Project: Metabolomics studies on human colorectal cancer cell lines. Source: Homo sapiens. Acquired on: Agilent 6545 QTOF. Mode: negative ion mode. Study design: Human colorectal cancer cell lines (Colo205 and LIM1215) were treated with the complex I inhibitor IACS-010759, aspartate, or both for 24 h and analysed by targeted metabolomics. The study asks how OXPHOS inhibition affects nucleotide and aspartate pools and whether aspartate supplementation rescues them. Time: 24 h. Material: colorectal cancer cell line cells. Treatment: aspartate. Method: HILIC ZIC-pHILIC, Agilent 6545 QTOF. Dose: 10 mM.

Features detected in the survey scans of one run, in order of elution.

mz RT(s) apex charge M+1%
330.944 1522 2.2e3 - -
139.001 1523 2.0e3 - -
390.912 1524 2.0e3 - -
197.959 1525 2.8e3 - -
174.960 1525 2.0e3 - -
198.960 1527 8.9e3 - -
310.934 1528 3.7e3 - -
334.543 1528 1.9e3 - -
370.881 1529 2.5e3 - -
273.903 1530 2.4e3 - -
510.900 1531 2.8e3 - -
588.878 1531 2.7e3 - -
197.959 1533 2.7e3 - -
189.031 1533 2.2e3 - -
174.956 1533 2.3e3 - -
335.042 1533 2.3e3 - -
198.968 1534 7.0e3 - -
488.873 1534 2.1e3 - -
418.100 1535 2.5e3 - -
389.913 1535 2.1e3 - -
302.933 1535 2.5e3 - -
250.947 1536 6.3e3 - -
235.007 1536 2.0e3 - -
249.995 1538 5.6e3 - -
329.093 1538 2.3e3 - -
250.966 1540 3.0e3 - -
329.945 1540 2.5e3 - -
241.964 1540 2.2e3 - -
79.958 1540 2.0e3 - -
191.036 1540 6.2e3 - -
268.993 1540 2.3e3 - -
189.032 1541 2.6e3 - -
96.990 1542 3.8e3 - -
196.921 1542 3.6e3 - -
196.908 1545 5.3e3 - -
273.902 1545 2.3e3 - -
242.979 1546 2.2e3 - -
335.036 1546 2.0e3 - -
336.900 1546 3.1e3 - -
197.958 1548 3.3e3 - -
